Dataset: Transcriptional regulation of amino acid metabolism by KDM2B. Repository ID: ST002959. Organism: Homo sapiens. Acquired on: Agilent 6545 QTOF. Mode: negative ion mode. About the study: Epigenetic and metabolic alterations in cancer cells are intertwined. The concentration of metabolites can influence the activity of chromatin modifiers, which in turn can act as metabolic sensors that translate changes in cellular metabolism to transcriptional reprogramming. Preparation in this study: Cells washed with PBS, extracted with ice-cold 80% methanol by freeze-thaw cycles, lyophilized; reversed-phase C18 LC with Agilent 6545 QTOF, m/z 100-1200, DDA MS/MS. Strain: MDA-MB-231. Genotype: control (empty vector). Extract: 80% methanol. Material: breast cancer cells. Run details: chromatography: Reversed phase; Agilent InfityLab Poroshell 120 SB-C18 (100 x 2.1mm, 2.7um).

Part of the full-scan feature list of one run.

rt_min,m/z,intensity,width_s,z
5.36,163.0409,1.0e5,207,-
5.36,315.0964,4.7e4,4,-
5.36,196.0345,3.7e4,156,-
5.38,302.1355,7.2e4,5,-
5.38,258.0417,5.2e4,4,-
5.38,99.0074,5.0e4,7,-
5.38,226.0308,5.0e4,4,-
5.38,350.8963,4.7e4,5,1
5.39,188.0377,1.3e5,5,-
5.39,148.0427,4.0e4,4,-
5.40,422.1930,2.3e5,4,1
5.40,206.0488,9.2e4,6,-
5.40,147.0289,8.8e4,4,-
5.40,142.0497,5.7e4,5,-
5.41,542.2615,7.3e4,4,1
5.41,491.1830,4.1e4,4,1
5.44,801.3514,7.3e4,4,2
5.44,308.1349,4.4e4,3,1
5.45,291.0994,1.7e5,4,-
5.46,300.1934,4.2e4,4,1
5.47,411.1895,1.4e5,8,1
5.47,222.0769,4.9e4,4,-
5.48,330.1677,1.2e5,5,1
5.48,280.0827,4.3e4,16,-
5.49,130.0497,4.2e4,40,-
5.50,158.9775,6.4e4,5,-
5.53,157.0497,1.6e5,9,-
5.53,365.1360,8.2e4,5,1
5.53,275.1041,5.6e4,3,-
5.53,251.1134,4.3e4,4,-
5.54,144.0654,2.6e5,5,-
5.58,388.1730,6.5e4,4,1
5.59,98.0597,2.0e5,4,-
5.59,265.1328,1.3e5,4,1
5.59,300.9038,8.5e4,5,1
5.59,178.0335,8.4e4,4,-
5.60,158.0813,3.3e5,4,-
5.60,267.0813,1.8e5,4,1
5.60,171.0653,6.3e4,70,-
5.61,464.6875,4.0e4,4,2
5.65,296.0823,1.4e5,4,1
5.65,410.0920,3.9e4,4,-
5.67,188.0216,5.0e4,22,-
5.68,293.1507,1.1e5,3,1
5.68,146.9377,8.7e4,20,-
5.68,235.0220,7.6e4,32,-
5.68,158.9775,6.7e4,5,-
5.68,215.0556,4.2e4,44,-
5.69,144.0654,2.6e5,5,-
5.69,137.0232,9.2e4,8,-
5.69,259.0012,7.6e4,55,-
5.69,279.0990,4.1e4,3,-
5.70,427.1252,9.4e4,5,2
5.70,252.0880,6.3e4,4,-
5.70,99.0074,4.9e4,61,-
5.70,125.0597,3.9e4,15,-
5.70,317.1253,4.2e4,6,1
5.71,180.8987,3.9e4,90,-
5.73,500.2058,1.0e5,4,2
5.74,165.0205,1.0e5,10,-
5.74,176.0242,6.6e4,11,-
5.75,615.2093,5.5e4,4,1
5.76,491.6454,9.0e4,4,2
5.77,419.2422,8.7e4,4,1
5.77,147.0287,8.4e4,5,-
5.77,331.1415,7.0e4,4,1
5.77,233.0302,4.3e4,80,-
5.78,516.1766,9.9e4,4,1
5.80,197.0426,2.9e5,6,-
5.80,235.0801,1.4e5,5,-
5.80,187.0135,1.1e5,5,-
5.80,259.0136,1.0e5,4,-
5.80,275.1041,1.0e5,4,-
5.80,281.1003,5.3e4,4,1
5.80,380.1462,4.9e4,3,1
5.81,85.0645,5.9e4,5,-
5.81,274.1200,3.9e4,3,-
5.82,274.9862,4.6e4,4,-
5.82,221.8510,4.2e4,19,-
5.83,272.0781,5.2e4,4,-
5.83,215.0921,4.2e4,8,-
5.83,161.0446,7.5e4,358,-
5.85,333.0921,3.5e5,4,1
5.85,188.0920,1.1e5,4,-
5.86,426.1349,5.3e4,4,1
5.87,98.0233,7.7e4,436,-
5.87,366.2154,4.6e4,4,-
5.89,215.0820,8.5e4,3,-
5.89,343.0968,1.5e5,4,1
5.89,260.0457,8.9e4,15,-
5.89,131.0336,7.0e4,7,-
5.92,328.1514,4.5e4,4,-
5.92,127.0751,4.5e4,33,-
5.92,263.1405,4.5e4,3,1
5.94,245.1032,1.5e5,47,-
5.94,564.1783,4.5e4,5,1
5.94,255.0875,4.5e4,21,-
5.97,220.0645,2.7e5,4,-
5.97,245.0603,2.3e5,3,-
5.97,199.0717,7.5e4,5,1
5.97,332.1255,6.0e4,4,-
5.98,164.9264,1.0e5,17,-
5.98,364.1522,4.0e4,4,1
6.00,541.1612,5.5e4,4,1
6.00,275.0710,4.2e4,4,-
6.01,176.9351,2.6e5,5,-
6.01,187.0604,3.9e4,18,-
6.02,225.0877,4.0e4,5,-
6.03,642.3214,1.6e5,4,1
6.03,452.1675,4.6e4,4,1
6.05,564.1783,6.4e4,4,1
6.06,336.1565,3.1e5,4,1
6.06,422.1580,1.8e5,5,1
6.06,146.9376,9.6e4,22,-
6.06,331.1517,3.9e4,3,-
6.09,131.0336,6.7e4,10,-
6.09,130.0159,4.5e4,3,-
6.09,470.3105,4.1e4,4,1
6.09,229.0716,3.7e4,46,-
6.10,245.1032,1.7e5,11,-
6.10,318.1093,1.0e5,3,-
6.11,177.0204,2.4e5,9,-
6.11,320.1288,4.6e4,5,-
6.12,235.0221,7.8e4,19,-
6.12,169.9908,7.0e4,5,-
6.12,126.0006,5.1e4,4,-
6.15,352.1616,4.3e4,4,1
6.15,293.1507,3.6e5,4,1
6.16,234.0256,1.0e5,287,-
6.16,249.0206,6.0e4,57,-
6.17,327.1347,1.3e5,4,1
6.18,199.0717,5.3e4,4,1
6.19,176.9352,2.4e5,3,-
6.19,356.1831,1.9e5,4,1
6.20,243.1711,7.3e4,2,-
6.21,187.0135,9.6e4,5,-
6.21,147.0287,8.2e4,7,-
6.21,273.0168,5.2e4,43,-
6.21,85.0644,4.2e4,5,-
6.21,221.8510,3.7e4,7,-
6.22,197.0426,2.8e5,6,1
6.22,101.0594,1.9e5,2,-
6.22,235.0800,1.4e5,5,-
6.22,274.9862,5.5e4,4,-
6.22,281.1006,4.1e4,3,-
6.23,273.0983,6.3e4,5,-
6.24,527.2842,4.1e4,4,1
6.25,411.1271,1.1e5,3,1
6.25,176.0363,4.1e4,7,-
6.26,293.1149,2.4e5,4,1
6.28,201.0761,9.9e4,73,-
6.29,101.0038,1.8e5,15,-
6.30,905.4756,2.8e5,4,1
6.30,176.9352,2.2e5,2,-
6.30,188.0217,5.0e4,47,-
6.32,365.1358,4.2e4,4,1
6.33,190.0179,7.8e4,178,-
6.33,462.1143,3.9e4,4,1
6.34,232.0466,5.5e4,43,-
6.34,443.1704,6.6e4,4,1
6.35,255.0262,4.5e4,14,-
6.36,518.2235,4.8e4,4,2
6.36,233.0429,4.8e4,15,-
6.37,287.1251,1.2e5,4,-
6.37,92.9943,4.6e4,16,-
6.38,525.1659,6.0e4,4,1
6.39,299.1171,6.3e4,4,1
6.39,172.0970,3.7e4,5,-
6.42,477.1665,7.2e4,5,1
6.42,346.1292,7.0e4,4,1
6.42,345.1328,4.9e4,4,-
6.43,92.9266,4.5e4,3,-
6.45,166.9232,3.7e4,359,-
6.46,235.0223,7.8e4,163,-
6.46,176.0363,3.7e4,4,-
6.50,699.3223,2.4e5,3,2
6.50,339.1024,1.8e5,4,1
6.51,500.3094,2.2e5,4,1
6.54,362.1730,5.2e4,4,1
6.55,295.1121,2.3e5,4,1
6.57,599.3522,7.4e4,4,1
6.57,243.0875,6.7e4,28,1
6.59,630.7866,2.7e5,4,2
6.59,376.1185,1.1e5,4,1
6.61,343.1993,3.7e4,4,1
6.62,356.0922,1.3e5,4,1
6.62,259.1302,7.0e4,3,-
6.62,99.0074,4.1e4,5,-
6.63,784.1511,3.2e5,11,1
6.63,146.9376,1.0e5,86,-
6.64,309.1132,2.7e5,4,1
6.64,358.1985,5.9e4,4,-
6.64,365.1359,5.0e4,4,1
6.65,131.0337,6.6e4,22,-
6.67,364.1883,7.1e4,4,-
6.67,428.2513,6.7e4,4,1
6.68,145.0301,8.9e4,8,-
6.68,254.0670,4.3e4,34,-
6.69,706.2185,1.4e5,4,1
6.69,684.3755,4.1e4,4,2
6.69,228.0431,7.3e4,4,-
6.69,331.1402,5.2e4,31,-
6.69,550.2535,4.6e4,4,1
6.69,180.8987,4.0e4,10,-
6.69,569.2939,3.7e4,4,1
6.70,812.3234,1.8e5,4,1
6.70,131.0702,7.9e4,2,-
6.70,439.2195,3.9e4,5,1
6.72,316.1873,5.5e4,4,-
6.73,389.1874,4.0e4,5,1
6.74,330.1678,1.0e5,5,-
6.74,279.1480,5.0e4,3,1
6.74,396.1873,3.7e4,5,1
6.75,680.3175,1.4e5,4,2
6.77,402.1341,4.2e4,5,-
6.80,331.1516,7.7e4,3,1
6.80,363.1122,5.4e4,4,1
6.81,259.1301,7.0e4,3,-
6.81,193.0158,3.7e4,32,-
6.82,687.3272,1.0e5,4,2
6.82,334.1773,5.6e4,4,1
6.83,610.1858,3.9e4,4,1
6.84,309.1132,2.7e5,4,1
6.84,130.9913,6.8e4,3,-
6.84,366.1456,3.8e4,4,1
6.85,154.0134,5.3e4,5,-
6.85,200.0382,4.8e4,4,-
6.85,437.0869,4.0e4,5,1
6.87,130.0160,5.0e4,31,-
6.88,243.0875,6.5e4,16,-
6.88,99.0073,4.0e4,18,-
6.91,330.1678,1.1e5,5,-
6.91,270.0258,9.0e4,5,-
6.96,215.0923,3.4e5,42,-
6.96,244.0285,1.6e5,5,-
6.96,487.1959,1.6e5,4,1
6.96,472.2418,1.1e5,4,1
6.96,170.8322,6.4e4,158,-
6.96,342.1674,5.4e4,8,-
6.97,241.1191,2.4e5,5,1
6.97,331.1516,8.6e4,3,1
6.99,101.0230,1.4e5,319,-
7.00,164.9264,1.1e5,50,-
7.00,759.3905,5.4e4,5,1
7.00,158.0110,4.4e4,62,-
7.01,144.9908,7.7e4,3,-
7.01,704.3432,5.3e4,3,1
7.01,607.2736,4.6e4,3,1
7.01,229.1078,1.1e5,38,-
7.01,470.2622,4.9e4,4,1
7.02,185.0269,2.4e5,11,-
7.02,257.1032,6.0e4,116,-
7.02,772.3671,4.3e4,3,1
7.05,385.2463,1.1e5,4,1
7.05,505.1983,3.1e5,4,1
7.05,300.1934,3.1e5,4,1
7.05,158.0811,1.1e5,4,-
7.07,419.1609,7.0e4,4,1
7.07,398.1522,4.2e4,4,-
7.08,362.1762,3.5e5,4,1
7.08,599.3521,3.4e5,4,1
7.08,635.3305,4.9e4,4,1
7.10,145.0496,1.1e5,17,-
7.13,644.1707,3.8e4,5,1
7.14,764.8392,3.6e5,5,2
7.14,295.1121,7.7e4,4,1
7.14,293.1149,6.8e4,3,-
7.14,311.1595,6.6e4,5,-
7.15,279.1480,2.6e5,4,1
7.15,158.0111,4.9e4,10,-
7.15,301.1294,4.3e4,7,-
7.16,343.0968,3.2e5,4,1
7.16,131.0123,6.8e4,14,-
7.17,455.2520,1.7e5,5,1
7.18,120.0442,5.0e4,23,-
7.18,719.3443,7.7e4,4,2
7.18,563.2834,4.6e4,4,1
7.22,364.1521,1.4e5,4,1
7.22,463.2210,5.8e4,3,1
7.22,659.2554,5.4e4,4,1
7.23,348.0690,7.4e4,5,-
7.24,238.0717,3.6e5,25,1
7.24,585.2197,2.0e5,4,1
7.24,130.0497,5.3e4,3,-
7.25,440.2141,4.2e4,4,1
7.26,252.0880,2.5e5,4,1
7.26,327.1016,4.2e4,3,1
7.27,144.9908,8.4e4,7,-
7.27,321.1089,6.6e4,3,1
7.27,883.3593,4.2e4,4,1
7.28,399.2728,8.6e4,3,1
7.28,626.3992,3.8e4,3,1
7.29,382.5512,1.4e5,207,-
7.29,339.1023,1.0e5,4,1
7.30,243.0875,4.8e4,43,-
7.30,98.9476,3.9e4,21,-
7.31,131.0702,3.4e5,6,1
7.31,99.0073,4.2e4,10,-
7.32,277.1559,1.6e5,4,1
7.32,162.8380,1.6e5,157,-
7.32,365.1358,1.0e5,4,1
7.32,300.1933,6.4e4,4,-
7.32,158.0811,1.5e5,5,-
7.32,716.3118,8.8e4,4,1
7.32,135.0440,6.1e4,5,-
7.33,323.0703,8.1e4,4,1
7.33,344.1829,6.3e4,4,-
7.34,317.1240,9.3e4,25,1
7.34,747.3355,4.4e4,4,1
7.35,804.3560,5.1e4,4,2
7.37,239.0591,1.4e5,5,1
7.38,168.8352,4.2e4,150,-
7.38,271.1186,4.2e4,46,-
7.38,605.2617,5.3e4,4,1
7.40,145.0496,8.0e4,8,-
7.41,316.1873,1.3e5,4,-
7.42,164.9264,1.1e5,67,-
7.42,577.7787,4.0e4,4,2
7.43,273.0168,1.3e5,45,-
7.45,160.8411,1.6e5,128,-
7.45,287.1136,7.3e4,45,-
7.47,581.7373,2.2e5,4,2
7.47,717.8734,9.5e4,4,2
7.47,115.9193,3.9e4,379,-
7.49,358.1984,8.9e4,4,-
7.50,546.2203,1.0e5,4,2
7.51,421.1377,6.2e4,3,1
7.51,681.8395,4.2e4,3,2
7.52,339.1022,1.0e5,4,1
7.52,172.0971,9.7e4,4,-
7.52,375.1660,8.3e4,11,-
7.54,435.2262,2.4e5,4,1
7.54,277.1559,3.0e5,4,1
7.56,254.0219,1.6e5,4,-
7.56,202.0376,9.3e4,172,-
7.56,247.0457,3.7e4,18,-
7.57,590.7680,4.1e4,4,2
7.59,394.1990,7.0e4,4,1
7.59,187.0605,5.9e4,7,-
7.60,99.0074,4.0e4,22,-
7.60,170.9863,3.9e4,46,-
7.61,334.1773,1.0e5,4,1
7.62,289.0118,4.0e4,19,-
7.63,780.8517,1.7e5,4,2
7.63,159.0070,9.3e4,14,-
7.64,644.3528,3.8e4,4,1
7.67,351.1021,8.7e4,4,1
7.67,588.2901,6.4e4,4,1
7.69,202.1078,1.4e5,3,-
7.69,131.0123,7.4e4,8,-
7.69,171.0653,5.0e4,4,-
7.70,159.0654,1.6e5,5,1
7.70,127.0752,5.4e4,11,-
7.71,192.0657,9.2e4,4,-
7.72,231.0872,8.0e4,3,-
7.73,203.0340,1.3e5,190,-
7.73,664.3465,4.1e4,4,1
7.73,131.0702,1.0e5,2,-
7.73,586.2518,9.4e4,5,2
7.74,291.0079,1.2e5,32,-
7.74,339.1023,1.1e5,4,1
7.74,316.1666,4.7e4,4,-
7.75,373.2089,3.4e5,4,1
7.75,247.1183,3.9e4,6,-
7.75,409.1860,3.7e4,4,1
7.76,364.1883,1.3e5,4,-
7.77,522.2388,3.2e5,4,1
7.77,950.5403,1.2e5,4,2
7.77,491.1829,6.8e4,5,1
7.78,285.0007,6.7e4,185,-
7.78,598.3581,6.0e4,5,1
7.78,973.5413,5.2e4,4,2
7.78,663.8108,4.0e4,4,1
7.79,874.8855,3.2e5,4,2
7.79,355.0731,1.6e5,4,1
7.79,202.1078,1.3e5,2,-
7.79,667.1899,1.2e5,4,1
7.79,188.0217,4.9e4,175,-
7.79,417.0444,4.2e4,4,1
7.79,431.0703,3.7e4,5,1
7.79,379.0971,3.7e4,4,1
7.80,558.2335,8.3e4,4,1
7.80,145.0496,8.1e4,4,-
7.80,277.0498,7.4e4,72,-
7.80,275.0577,7.2e4,56,-
7.80,401.0788,4.1e4,5,1
7.80,391.0510,3.8e4,4,-
7.81,172.0971,2.0e5,4,-
7.81,273.0983,1.9e5,24,-
7.81,207.0117,9.6e4,5,-
7.81,248.0418,9.0e4,121,-
7.81,739.3517,6.0e4,3,1
7.81,815.3790,5.8e4,5,2
7.81,257.0058,5.5e4,9,-
7.83,441.2278,2.7e5,4,1
7.83,473.2386,5.5e4,4,1
7.83,451.2568,4.3e4,4,1
7.84,371.2301,1.3e5,4,1
7.84,329.1608,5.2e4,7,-
7.84,512.2418,4.3e4,3,2
